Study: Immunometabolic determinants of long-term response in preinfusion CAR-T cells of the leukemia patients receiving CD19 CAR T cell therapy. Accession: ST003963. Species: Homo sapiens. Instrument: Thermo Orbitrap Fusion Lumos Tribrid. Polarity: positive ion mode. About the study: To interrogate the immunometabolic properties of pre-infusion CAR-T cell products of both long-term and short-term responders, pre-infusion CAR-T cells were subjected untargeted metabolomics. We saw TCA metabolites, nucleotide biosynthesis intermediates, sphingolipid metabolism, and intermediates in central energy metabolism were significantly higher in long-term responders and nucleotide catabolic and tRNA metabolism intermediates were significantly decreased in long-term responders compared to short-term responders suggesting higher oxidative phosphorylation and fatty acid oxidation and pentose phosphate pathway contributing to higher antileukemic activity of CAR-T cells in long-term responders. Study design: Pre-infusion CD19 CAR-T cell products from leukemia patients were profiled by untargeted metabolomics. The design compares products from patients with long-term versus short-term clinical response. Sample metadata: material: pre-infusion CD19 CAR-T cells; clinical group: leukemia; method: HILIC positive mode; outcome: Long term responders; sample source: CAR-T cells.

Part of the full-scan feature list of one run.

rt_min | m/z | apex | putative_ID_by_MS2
1.27 | 83.0603 | 3.1e6 |
1.27 | 101.0709 | 2.1e6 |
1.27 | 97.0760 | 2.1e6 | C5H9N2+
1.27 | 110.0712 | 1.5e6 | C5H8N3+
1.28 | 114.0913 | 1.6e6 | C6H12NO+
1.31 | 264.1595 | 1.5e6 | C15H22NO3+
1.33 | 74.0964 | 2.5e7 |
1.33 | 122.0965 | 1.3e7 | C8H12N+
1.34 | 98.0712 | 4.8e6 | C4H8N3+
1.34 | 113.0709 | 4.0e6 | C5H9N2O+
1.34 | 81.0447 | 1.6e6 | C4H5N2+
1.35 | 97.0760 | 1.7e6 | C5H9N2+
1.36 | 123.0997 | 1.1e6 |
1.36 | 113.1072 | 1.0e6 |
1.37 | 136.0617 | 1.9e6 | C5H6N5+
1.39 | 74.0964 | 2.6e7 |
1.40 | 113.1072 | 1.1e6 |
1.44 | 83.0603 | 4.0e6 |
1.44 | 113.0709 | 2.5e6 | C5H9N2O+
1.44 | 97.0760 | 2.4e6 |
1.44 | 122.0714 | 1.3e6 |
1.44 | 163.0978 | 1.2e6 |
1.44 | 75.0997 | 1.1e6 |
1.45 | 79.0212 | 2.7e6 |
1.46 | 83.0603 | 2.4e6 |
1.46 | 138.0913 | 1.5e6 |
1.51 | 97.0760 | 1.1e6 | C5H9N2+
1.53 | 74.0965 | 2.0e7 |
1.54 | 123.0553 | 1.6e7 | Nicotinamide, C6H6N2O [M+H]+
1.55 | 130.1590 | 8.9e6 |
1.56 | 83.0603 | 2.7e6 |
1.57 | 98.0712 | 5.6e6 | C4H8N3+
1.59 | 99.0552 | 1.5e6 | C4H7N2O+
1.60 | 81.0447 | 2.0e6 | C4H5N2+
1.60 | 113.0709 | 2.0e6 | C5H9N2O+
1.65 | 74.0964 | 2.4e7 |
1.65 | 210.9930 | 3.6e6 |
1.65 | 100.0756 | 2.5e6 |
1.66 | 125.1073 | 2.0e6 | C7H13N2+
1.72 | 85.0760 | 8.0e6 |
1.72 | 98.0712 | 5.3e6 | C4H8N3+
1.72 | 83.0603 | 2.9e6 |
1.72 | 113.0709 | 2.4e6 | C5H9N2O+
1.72 | 81.0447 | 2.3e6 |
1.72 | 99.0553 | 2.2e6 | C4H7N2O+
1.72 | 101.0709 | 1.8e6 |
1.72 | 110.0712 | 1.4e6 | C5H8N3+
1.74 | 81.0447 | 1.6e6 |
1.76 | 136.0617 | 1.9e6 | C5H6N5+
1.77 | 100.0757 | 2.5e6 |
1.80 | 74.0964 | 2.2e7 |
1.80 | 136.0617 | 1.9e6 | C5H6N5+
1.87 | 85.0760 | 8.7e6 | C4H9N2+
1.87 | 98.0712 | 5.5e6 |
1.87 | 83.0603 | 2.9e6 |
1.87 | 113.0709 | 2.1e6 |
1.87 | 110.0712 | 1.5e6 | C5H8N3+
1.87 | 140.0818 | 1.3e6 | C6H10N3O+
1.87 | 163.0978 | 1.2e6 | C8H11N4+
1.87 | 122.0713 | 1.2e6 |
1.90 | 136.0617 | 1.8e6 | C5H6N5+
1.91 | 83.0603 | 1.7e6 | C4H7N2+
1.93 | 130.1590 | 5.0e6 |
1.98 | 74.0964 | 2.0e7 |
1.98 | 192.1595 | 1.0e7 | Triisopropanolamine, C9H21NO3 [M+H]+
1.98 | 130.1590 | 5.3e6 |
1.98 | 83.0603 | 2.0e6 | C4H7N2+
2.03 | 252.0197 | 8.9e6 |
2.03 | 100.0756 | 2.5e6 |
2.03 | 136.0617 | 2.1e6 | C5H6N5+
2.04 | 98.0712 | 4.2e6 |
2.04 | 113.0709 | 1.5e6 |
2.06 | 122.0964 | 1.1e7 | C8H12N+
2.06 | 125.1073 | 2.4e6 | C7H13N2+
2.08 | 74.0964 | 2.0e7 |
2.10 | 98.0712 | 2.6e6 |
2.11 | 100.0757 | 2.6e6 |
2.13 | 85.0760 | 7.4e6 | C4H9N2+
2.13 | 98.0712 | 6.5e6 |
2.13 | 81.0447 | 3.0e6 | C4H5N2+
2.13 | 83.0603 | 3.0e6 | C4H7N2+
2.13 | 99.0552 | 2.3e6 |
2.13 | 113.0708 | 2.1e6 | C5H9N2O+
2.13 | 110.0712 | 1.5e6 | C5H8N3+
2.13 | 140.0818 | 1.2e6 |
2.13 | 163.0978 | 1.2e6 | C8H11N4+
2.13 | 122.0714 | 1.1e6 |
2.14 | 97.0760 | 4.9e6 | C5H9N2+
2.16 | 81.0447 | 2.6e6 | C4H5N2+
2.19 | 83.0603 | 2.1e6 | C4H7N2+
2.20 | 74.0964 | 1.8e7 |
2.20 | 136.0617 | 2.4e6 | C5H6N5+
2.21 | 122.0964 | 1.1e7 | C8H12N+
2.22 | 113.0709 | 2.2e6 | C5H9N2O+
2.23 | 100.0757 | 2.4e6 |
2.26 | 125.1073 | 2.4e6 | C7H13N2+
2.32 | 136.0617 | 2.3e6 | Adenine, C5H5N5 [M+H]+
2.32 | 229.0038 | 2.2e6 |
2.33 | 122.0964 | 1.1e7 | C8H12N+
2.35 | 83.0603 | 1.5e6 |
